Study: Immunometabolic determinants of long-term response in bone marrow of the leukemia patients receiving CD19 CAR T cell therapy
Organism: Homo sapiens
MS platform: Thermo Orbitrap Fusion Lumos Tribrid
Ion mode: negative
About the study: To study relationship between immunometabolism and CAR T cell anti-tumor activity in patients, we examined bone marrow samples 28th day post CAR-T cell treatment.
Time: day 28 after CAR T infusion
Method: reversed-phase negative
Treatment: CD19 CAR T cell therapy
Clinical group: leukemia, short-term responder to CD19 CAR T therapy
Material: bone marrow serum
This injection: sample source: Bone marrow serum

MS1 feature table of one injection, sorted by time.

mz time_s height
276.9602 64 1.8e5
292.0726 64 1.1e6
219.8667 64 7.1e5
330.9505 64 5.7e5
294.0696 64 3.9e5
217.0173 64 3.2e5
213.0178 64 3.1e5
234.8692 64 2.9e5
467.9457 64 2.8e5
223.8610 64 2.7e5
409.9872 64 2.5e5
223.0461 64 2.4e5
407.9900 64 2.3e5
465.9488 64 2.2e5
197.7918 64 2.0e5
176.8610 64 2.0e5
178.8584 64 1.9e5
197.8280 64 1.9e5
350.0312 64 1.8e5
217.0477 65 9.7e5
221.8638 65 6.9e5
219.0454 65 4.3e5
308.0524 65 3.2e5
277.0332 65 2.6e5
175.8498 65 2.1e5
294.8250 65 1.9e5
175.0728 65 1.9e5
307.1153 66 1.1e6
165.0407 66 9.0e5
203.7992 66 9.0e5
365.0739 66 7.4e5
159.8790 66 4.5e5
212.8873 66 4.4e5
250.0936 66 4.3e5
330.8018 66 3.5e5
253.0101 66 3.5e5
270.8459 66 3.2e5
423.0330 66 2.5e5
138.8903 66 2.5e5
367.0710 66 2.3e5
366.0109 66 2.2e5
187.0729 66 2.1e5
257.0551 66 1.8e5
156.9256 66 7.4e5
272.8429 66 3.5e5
214.8845 66 3.4e5
368.0598 66 3.1e5
258.9827 66 2.8e5
236.8663 66 2.5e5
130.0625 66 2.3e5
201.1357 66 2.1e5
157.0371 66 1.9e5
390.0422 66 1.9e5
192.9894 67 7.9e5
141.8684 67 2.7e5
194.9866 67 2.6e5
243.7556 67 6.5e5
239.7611 67 5.7e5
245.7529 67 2.0e5
241.7585 68 1.1e6
132.9466 68 5.6e5
425.0820 68 2.0e5
296.0872 69 7.6e5
354.0459 69 3.5e5
211.8313 69 2.5e5
195.8253 69 2.0e5
125.8735 69 9.6e5
203.8445 69 4.0e5
132.0305 69 2.6e5
308.0994 69 2.4e5
539.1398 70 6.0e5
207.8117 70 5.2e5
347.0759 70 2.4e5
162.9783 70 4.1e5
105.0195 70 3.8e5
287.9267 70 2.5e5
207.0045 70 2.1e5
196.8432 71 1.2e6
157.8632 71 1.1e6
198.8398 71 7.7e5
215.8689 71 3.9e5
209.0669 71 2.9e5
154.8988 71 2.8e5
217.8659 71 2.2e5
156.8957 71 1.8e5
435.0454 71 3.1e5
126.9052 71 2.9e5
437.0425 71 1.8e5
495.0013 71 1.8e5
490.9110 72 6.4e5
499.0694 72 3.6e5
575.8301 72 2.7e5
577.8271 72 2.6e5
149.0458 73 1.1e6
433.0246 73 9.1e5
439.9279 73 6.0e5
455.0067 73 5.6e5
472.9469 73 5.0e5
737.0486 73 2.1e5
256.9909 73 2.0e5
404.9540 73 1.9e5
512.9647 73 1.8e5
231.0520 73 1.8e5
414.9884 73 1.3e6
671.1028 73 9.4e5
176.8369 73 9.3e5
411.0427 73 8.3e5
329.0397 73 7.7e5
137.8920 73 7.2e5
693.0843 73 6.5e5
371.0241 73 6.0e5
227.1039 73 6.0e5
269.0756 73 5.4e5
156.8659 73 5.0e5
225.0858 73 4.4e5
450.9651 73 4.0e5
175.8399 73 3.9e5
211.8058 73 3.6e5
416.9855 73 3.5e5
173.8429 73 3.3e5
474.9440 73 3.1e5
203.1037 73 3.0e5
452.9624 73 3.0e5
715.0665 73 2.7e5
389.0611 73 2.4e5
532.9023 73 2.0e5
177.0407 73 2.0e5
801.1625 73 1.8e5
426.9437 73 1.8e5
209.8087 74 6.9e5
154.8689 74 6.1e5
178.0641 74 3.1e5
151.8742 74 2.8e5
374.9790 74 9.4e5
170.8333 74 6.1e5
376.9757 74 4.7e5
168.8363 74 4.3e5
172.8306 74 3.9e5
164.8395 74 3.9e5
162.8424 74 2.8e5
434.9342 74 2.4e5
432.9370 74 2.3e5
437.9308 75 9.3e5
517.8712 75 7.2e5
519.8682 75 6.8e5
255.0599 75 5.2e5
124.9915 75 4.2e5
667.0705 75 3.4e5
399.9585 75 3.3e5
430.9580 75 2.6e5
521.9121 75 2.3e5
550.8666 75 2.3e5
530.9055 75 2.2e5
277.0417 75 2.2e5
370.9791 75 2.1e5
431.9560 75 2.0e5
521.8655 75 1.8e5
340.0008 76 1.2e6
702.0320 76 8.0e5
412.9664 76 7.3e5
126.9051 76 5.9e5
290.0887 76 5.5e5
741.9772 76 5.3e5
463.9539 76 5.1e5
632.2053 76 4.6e5
650.1242 76 4.4e5
492.9074 76 4.1e5
733.0294 76 3.4e5
174.8873 76 2.8e5
768.9383 76 2.8e5
454.9594 76 2.5e5
729.0138 76 2.5e5
548.8700 76 2.4e5
472.9693 76 2.2e5
669.0654 76 1.8e5
515.0636 76 1.2e6
689.0657 76 1.0e6
119.0349 76 6.3e5
711.0477 76 5.6e5
671.0563 76 5.6e5
648.0788 76 4.9e5
300.0396 76 3.4e5
963.1458 76 3.0e5
656.0731 76 3.0e5
430.9879 76 2.9e5
432.9784 76 2.7e5
483.9126 76 2.4e5
494.9516 76 2.3e5
718.0011 76 2.3e5
691.0060 76 2.0e5
379.9716 76 2.0e5
600.0628 76 1.8e5
628.1420 77 6.9e5
724.0136 77 2.3e5
941.2116 77 2.0e5
273.0728 77 1.1e6
151.0071 77 9.8e5
705.0610 77 6.0e5
583.1744 77 5.3e5
647.0795 77 4.5e5
